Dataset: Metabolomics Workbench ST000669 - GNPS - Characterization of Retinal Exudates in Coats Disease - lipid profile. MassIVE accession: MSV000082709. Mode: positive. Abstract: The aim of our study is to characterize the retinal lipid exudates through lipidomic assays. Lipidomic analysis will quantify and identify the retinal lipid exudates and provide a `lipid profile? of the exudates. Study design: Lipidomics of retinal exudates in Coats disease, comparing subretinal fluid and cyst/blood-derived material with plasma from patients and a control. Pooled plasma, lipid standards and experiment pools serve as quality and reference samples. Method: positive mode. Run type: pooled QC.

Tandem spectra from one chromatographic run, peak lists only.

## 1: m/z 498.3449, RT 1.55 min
86.097 ... 1
124.999 ... 3
184.073 ... 49
185.076 ... 23
186.077 ... 17
372.970 ... 1
417.372 ... 1
463.378 ... 1
480.332 ... 6
498.346 ... 100

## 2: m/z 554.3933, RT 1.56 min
184.072 ... 55
478.329 ... 5
496.340 ... 100
501.396 ... 2
519.406 ... 4
537.415 ... 3
554.389 ... 11

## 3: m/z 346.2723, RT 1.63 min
69.071 ... 5
97.066 ... 3
97.103 ... 11
98.988 ... 9
105.064 ... 9
147.116 ... 11
168.008 ... 4
214.049 ... 13
302.027 ... 10
311.290 ... 10
346.274 ... 100

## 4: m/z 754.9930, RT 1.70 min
104.106 ... 6
184.074 ... 9
459.249 ... 19
478.330 ... 7
496.339 ... 80
497.341 ... 5
518.320 ... 100
519.327 ... 5
754.993 ... 61

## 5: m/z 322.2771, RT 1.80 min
91.052 ... 1
97.991 ... 2
104.987 ... 1
104.996 ... 1
105.000 ... 2
131.085 ... 2
135.116 ... 2
151.097 ... 1
177.155 ... 2
185.136 ... 1
199.170 ... 2
205.093 ... 2
207.128 ... 1
223.162 ... 2
262.983 ... 6
281.185 ... 1
287.171 ... 12
287.232 ... 3
305.179 ... 2
305.247 ... 13
305.269 ... 5
322.275 ... 100

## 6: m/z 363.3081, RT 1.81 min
59.062 ... 7
89.060 ... 13
133.086 ... 13
139.045 ... 5
149.026 ... 5
151.094 ... 5
195.123 ... 40
241.023 ... 8
242.986 ... 19
251.054 ... 10
259.033 ... 4
261.972 ... 4
281.181 ... 10
303.217 ... 100
304.216 ... 4
304.233 ... 4
321.221 ... 9
321.234 ... 12
328.314 ... 4
345.202 ... 4
345.284 ... 4
346.307 ... 4

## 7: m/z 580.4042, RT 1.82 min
104.107 ... 3
184.073 ... 14
504.347 ... 5
522.354 ... 100
580.402 ... 19

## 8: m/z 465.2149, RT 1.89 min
119.085 ... 12
129.069 ... 4
131.087 ... 4
165.046 ... 7
167.065 ... 4
197.071 ... 13
205.105 ... 4
207.114 ... 3
209.136 ... 4
220.125 ... 33
223.149 ... 16
224.182 ... 4
225.070 ... 8
235.148 ... 100
237.164 ... 30
281.108 ... 9
299.115 ... 6
313.140 ... 9
319.195 ... 5
331.145 ... 58
448.351 ... 5
465.217 ... 24

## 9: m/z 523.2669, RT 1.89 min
86.097 ... 4
104.107 ... 21
105.110 ... 6
124.999 ... 6
184.074 ... 100
185.076 ... 27
340.294 ... 5
446.276 ... 2
505.350 ... 40
521.693 ... 3

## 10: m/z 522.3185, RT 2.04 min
86.097 ... 4
104.107 ... 21
124.999 ... 6
184.073 ... 100
258.110 ... 3
339.289 ... 5
504.345 ... 35
520.692 ... 3

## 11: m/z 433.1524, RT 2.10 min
57.072 ... 2
119.086 ... 1
141.071 ... 1
147.020 ... 3
147.116 ... 5
151.017 ... 2
159.079 ... 3
187.110 ... 1
193.040 ... 2
205.041 ... 2
215.144 ... 7
223.052 ... 14
241.066 ... 3
243.176 ... 3
244.997 ... 4
271.205 ... 9
279.115 ... 14
297.122 ... 1
321.028 ... 21
335.178 ... 16
377.093 ... 35
433.155 ... 100

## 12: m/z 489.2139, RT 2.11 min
147.020 ... 16
175.015 ... 3
241.063 ... 3
244.996 ... 3
321.029 ... 42
335.175 ... 2
377.091 ... 100
433.155 ... 93
489.217 ... 58

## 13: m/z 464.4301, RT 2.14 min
88.113 ... 57
95.084 ... 6
121.099 ... 5
155.020 ... 8
171.134 ... 21
180.177 ... 6
292.287 ... 20
292.300 ... 100
310.313 ... 90
345.207 ... 12
383.332 ... 20
390.278 ... 21
391.176 ... 21
401.328 ... 24
411.322 ... 6
429.319 ... 15
429.336 ... 41
446.305 ... 77
447.226 ... 53
447.313 ... 6
447.337 ... 19
464.432 ... 63

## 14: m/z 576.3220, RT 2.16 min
88.112 ... 24
119.084 ... 7
133.064 ... 3
235.146 ... 1
237.163 ... 1
261.116 ... 1
263.126 ... 4
307.114 ... 1
397.207 ... 2
411.178 ... 2
433.162 ... 1
462.988 ... 1
516.371 ... 1
531.273 ... 18
576.321 ... 100

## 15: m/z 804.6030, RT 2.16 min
89.058 ... 1
104.108 ... 1
133.084 ... 3
177.111 ... 2
221.139 ... 1
309.186 ... 1
353.219 ... 1
433.153 ... 1
445.198 ... 1
489.230 ... 1
492.267 ... 1
531.249 ... 1
532.322 ... 1
533.276 ... 1
547.298 ... 1
547.343 ... 1
548.298 ... 3
549.307 ... 1
591.358 ... 13
745.459 ... 1
787.568 ... 3
804.597 ... 100

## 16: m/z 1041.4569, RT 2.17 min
184.074 ... 3
492.345 ... 3
493.349 ... 3
510.354 ... 100
511.358 ... 77
553.255 ... 46
1041.464 ... 17

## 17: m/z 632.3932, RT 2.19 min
60.087 ... 1
102.129 ... 38
155.107 ... 1
245.228 ... 1
263.235 ... 1
281.250 ... 2
299.248 ... 1
299.266 ... 1
531.277 ... 4
573.425 ... 4
574.426 ... 5
588.455 ... 2
591.437 ... 2
597.378 ... 1
615.504 ... 2
615.515 ... 2
615.528 ... 1
632.399 ... 100

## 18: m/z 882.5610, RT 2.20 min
119.083 ... 3
133.087 ... 2
151.096 ... 3
195.122 ... 40
307.111 ... 2
350.332 ... 4
352.310 ... 3
376.131 ... 3
377.325 ... 67
394.352 ... 100
531.253 ... 3
531.275 ... 9
532.274 ... 14
533.278 ... 17
548.291 ... 3
549.304 ... 9
550.301 ... 9
882.571 ... 17

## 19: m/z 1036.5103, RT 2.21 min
119.085 ... 4
397.200 ... 6
411.179 ... 3
506.363 ... 3
531.273 ... 100
547.264 ... 2
548.298 ... 44
1036.503 ... 35

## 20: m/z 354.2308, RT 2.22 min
295.195 ... 100
313.205 ... 18
331.219 ... 3
337.288 ... 4

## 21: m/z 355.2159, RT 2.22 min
295.194 ... 100
313.206 ... 17
355.216 ... 11

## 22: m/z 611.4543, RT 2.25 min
184.072 ... 4
279.232 ... 5
280.235 ... 3
294.264 ... 3
295.195 ... 100
313.203 ... 21
355.218 ... 10
404.355 ... 3
510.351 ... 4
524.369 ... 3
540.451 ... 4
551.435 ... 71
558.454 ... 7
569.438 ... 6
576.468 ... 16
594.470 ... 7
594.493 ... 4
611.460 ... 22

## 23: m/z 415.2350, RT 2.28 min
295.195 ... 100
296.199 ... 2
313.207 ... 20
355.218 ... 26
373.225 ... 4

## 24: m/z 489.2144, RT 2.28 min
117.011 ... 2
147.019 ... 19
175.015 ... 4
241.063 ... 3
321.029 ... 42
377.092 ... 100
433.153 ... 76
489.216 ... 60

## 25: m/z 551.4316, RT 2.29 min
119.085 ... 21
120.090 ... 11
121.094 ... 3
133.064 ... 5
134.067 ... 4
135.076 ... 3
235.145 ... 3
236.154 ... 4
237.165 ... 3
238.169 ... 5
265.129 ... 2
279.127 ... 2
280.120 ... 2
295.195 ... 100
309.132 ... 6
310.139 ... 2
313.204 ... 20
398.198 ... 5
413.188 ... 5
414.202 ... 5
534.284 ... 100
551.435 ... 73

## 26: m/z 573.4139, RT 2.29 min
256.962 ... 5
317.185 ... 9
453.183 ... 100
471.194 ... 35
472.212 ... 3
513.203 ... 4
513.226 ... 6
513.328 ... 11
532.173 ... 13
555.448 ... 5

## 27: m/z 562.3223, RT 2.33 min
86.096 ... 1
88.112 ... 1
119.086 ... 4
133.062 ... 1
162.956 ... 3
263.128 ... 1
306.248 ... 1
341.307 ... 2
395.180 ... 1
411.181 ... 1
447.224 ... 2
482.405 ... 1
502.242 ... 3
503.251 ... 20
506.295 ... 2
531.272 ... 5
545.247 ... 1
545.289 ... 2
545.312 ... 2
545.333 ... 3
545.430 ... 2
562.326 ... 100

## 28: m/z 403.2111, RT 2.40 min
321.208 ... 21
321.221 ... 3
343.208 ... 11
403.211 ... 100

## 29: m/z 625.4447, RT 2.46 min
59.062 ... 2
104.109 ... 2
184.070 ... 5
343.200 ... 7
506.352 ... 6
507.298 ... 2
524.368 ... 59
563.316 ... 17
572.419 ... 1
590.474 ... 4
625.446 ... 100

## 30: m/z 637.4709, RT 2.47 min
104.106 ... 4
147.121 ... 2
184.072 ... 12
185.080 ... 7
295.187 ... 3
321.210 ... 100
322.206 ... 4
339.206 ... 7
339.220 ... 15
381.221 ... 11
381.243 ... 12
462.182 ... 7
479.204 ... 5
506.362 ... 7
524.368 ... 28
525.172 ... 14
577.294 ... 20
577.450 ... 63
581.244 ... 22

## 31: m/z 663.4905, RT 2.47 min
184.072 ... 3
321.210 ... 100
339.220 ... 14
381.237 ... 10
500.837 ... 3
522.314 ... 3
603.464 ... 83
663.494 ... 4

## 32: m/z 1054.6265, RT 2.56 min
506.363 ... 2
524.371 ... 100
1054.641 ... 10

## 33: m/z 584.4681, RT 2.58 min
133.085 ... 5
177.111 ... 4
219.174 ... 100
220.178 ... 71
371.229 ... 20
526.377 ... 4
554.335 ... 3
567.451 ... 5
584.474 ... 61

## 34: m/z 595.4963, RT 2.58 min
137.135 ... 5
279.235 ... 10
280.247 ... 6
281.246 ... 5
316.199 ... 4
391.358 ... 8
403.357 ... 5
405.373 ... 20
418.385 ... 6
435.345 ... 10
535.297 ... 5
541.450 ... 5
542.466 ... 23
559.446 ... 9
559.467 ... 8
559.487 ... 6
560.469 ... 100
577.350 ... 5
577.483 ... 81
578.466 ... 13
578.494 ... 46
595.493 ... 59

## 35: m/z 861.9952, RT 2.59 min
104.107 ... 4
506.290 ... 3
506.363 ... 5
513.812 ... 3
514.308 ... 6
524.375 ... 4
543.346 ... 52
543.849 ... 71
543.891 ... 2
544.348 ... 4
554.834 ... 2
562.299 ... 2
563.328 ... 3
836.319 ... 2
862.000 ... 100

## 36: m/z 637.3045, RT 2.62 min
337.024 ... 8
393.087 ... 8
469.118 ... 5
525.180 ... 23
581.243 ... 71
637.304 ... 100

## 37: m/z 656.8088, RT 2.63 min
337.025 ... 3
338.028 ... 2
393.087 ... 2
395.092 ... 2
525.180 ... 5
526.183 ... 5
527.186 ... 10
581.242 ... 20
582.246 ... 11
583.249 ... 42
584.252 ... 5
637.304 ... 51
638.309 ... 4
639.312 ... 100
640.314 ... 13
654.331 ... 6
656.813 ... 14

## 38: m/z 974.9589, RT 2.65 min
581.243 ... 13
637.305 ... 100
638.309 ... 14
639.314 ... 8
640.313 ... 4
654.330 ... 17
655.334 ... 3
659.287 ... 66
660.289 ... 4
966.448 ... 5
974.963 ... 78

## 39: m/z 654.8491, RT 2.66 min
337.024 ... 8
393.087 ... 7
469.119 ... 4
525.180 ... 20
526.185 ... 7
581.242 ... 65
582.247 ... 28
637.303 ... 100
638.308 ... 77

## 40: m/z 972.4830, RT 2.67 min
581.244 ... 14
637.304 ... 100
638.311 ... 6
654.331 ... 30
972.485 ... 24

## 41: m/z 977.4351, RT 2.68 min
637.298 ... 3
659.289 ... 100
660.290 ... 7
977.441 ... 99

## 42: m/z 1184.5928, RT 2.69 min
119.086 ... 3
397.202 ... 5
411.180 ... 3
531.275 ... 100
546.355 ... 3
547.359 ... 4
548.300 ... 11
637.308 ... 12
654.332 ... 4
1184.604 ... 46

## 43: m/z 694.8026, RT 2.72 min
59.063 ... 75
355.222 ... 2
525.179 ... 6
579.538 ... 100
581.232 ... 28
581.258 ... 4
634.428 ... 6
634.442 ... 5
634.465 ... 10
637.306 ... 46
656.278 ... 16
665.266 ... 6
677.495 ... 6
686.292 ... 27
694.810 ... 50

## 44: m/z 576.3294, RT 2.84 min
88.113 ... 2
119.086 ... 37
133.064 ... 7
184.073 ... 4
235.142 ... 3
243.104 ... 4
263.127 ... 9
277.106 ... 2
397.201 ... 17
411.193 ... 3
434.338 ... 2
531.275 ... 100
535.850 ... 2
558.407 ... 4
558.461 ... 6
576.335 ... 64

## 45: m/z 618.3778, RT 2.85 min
88.113 ... 55
119.086 ... 1
337.227 ... 1
337.242 ... 2
338.238 ... 4
339.258 ... 2
411.179 ... 1
531.273 ... 8
618.379 ... 100

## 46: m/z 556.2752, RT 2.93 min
107.050 ... 3
131.085 ... 3
159.080 ... 24
175.016 ... 6
231.078 ... 4
253.122 ... 4
357.067 ... 4
371.102 ... 2
373.101 ... 5
483.192 ... 12
539.256 ... 100
556.271 ... 20

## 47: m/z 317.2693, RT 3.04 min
98.974 ... 9
256.962 ... 100
274.964 ... 12
274.979 ... 27

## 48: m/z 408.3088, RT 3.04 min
57.073 ... 5
71.089 ... 4
81.020 ... 8
94.027 ... 4
149.024 ... 100
164.103 ... 8
167.034 ... 14
192.138 ... 5
195.122 ... 4
206.153 ... 4
221.174 ... 40
236.162 ... 6
248.163 ... 6
250.177 ... 62
266.171 ... 23
279.159 ... 14
334.305 ... 4
362.302 ... 11
391.280 ... 40
406.285 ... 9
406.304 ... 8
408.306 ... 61

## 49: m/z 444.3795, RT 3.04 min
59.062 ... 83
121.066 ... 3
297.281 ... 4
315.169 ... 9
363.372 ... 3
381.369 ... 2
384.275 ... 3
409.362 ... 7
427.307 ... 6
427.346 ... 4
444.384 ... 100

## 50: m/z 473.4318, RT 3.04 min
59.063 ... 22
88.112 ... 100
413.264 ... 24
455.341 ... 25

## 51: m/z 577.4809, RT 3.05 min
119.086 ... 15
120.092 ... 4
277.223 ... 3
291.232 ... 3
343.278 ... 4
391.358 ... 11
397.208 ... 4
405.381 ... 6
411.207 ... 2
435.148 ... 2
532.276 ... 37
559.478 ... 56
577.489 ... 100

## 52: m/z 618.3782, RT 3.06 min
88.075 ... 1
88.112 ... 54
279.122 ... 1
337.237 ... 5
338.237 ... 6
531.275 ... 7
557.145 ... 2
600.438 ... 3
618.374 ... 100

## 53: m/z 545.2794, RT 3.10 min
119.084 ... 5
165.027 ... 5
165.043 ... 3
183.039 ... 18
184.070 ... 3
229.003 ... 34
247.163 ... 3
265.180 ... 5
273.181 ... 3
295.228 ... 8
321.231 ... 13
321.247 ... 6
321.268 ... 2
323.223 ... 3
341.251 ... 3
379.104 ... 11
397.184 ... 3
435.168 ... 100
441.194 ... 5
485.218 ... 5
503.197 ... 4
527.405 ... 3

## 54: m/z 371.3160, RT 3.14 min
59.061 ... 63
88.112 ... 9
330.237 ... 100

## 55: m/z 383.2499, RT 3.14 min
322.208 ... 3
323.226 ... 100
324.229 ... 4
341.237 ... 28
359.247 ... 4
383.253 ... 24

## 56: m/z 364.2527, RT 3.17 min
57.072 ... 9
71.087 ... 5
95.090 ... 4
149.026 ... 5
237.241 ... 6
253.250 ... 16
254.250 ... 14
255.258 ... 24
273.262 ... 3
323.232 ... 57
328.295 ... 9
329.297 ... 100
341.232 ... 19
347.310 ... 76

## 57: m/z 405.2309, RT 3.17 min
59.060 ... 7
323.229 ... 100
335.295 ... 9
341.238 ... 30
345.204 ... 13
345.222 ... 30
364.246 ... 4
370.303 ... 18

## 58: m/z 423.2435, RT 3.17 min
156.980 ... 10
158.998 ... 5
187.026 ... 23
258.995 ... 27
323.207 ... 34
323.228 ... 100
341.200 ... 77
341.241 ... 35
363.223 ... 32
382.230 ... 8
382.255 ... 12
405.376 ... 25
406.342 ... 25

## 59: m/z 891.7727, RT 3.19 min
323.226 ... 50
341.234 ... 13
546.421 ... 4
547.330 ... 3
547.435 ... 7
607.495 ... 100
625.510 ... 5
891.767 ... 67

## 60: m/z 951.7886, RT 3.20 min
309.211 ... 3
323.226 ... 6
383.249 ... 2
607.497 ... 20
667.518 ... 100
685.532 ... 2
891.766 ... 14
951.784 ... 29
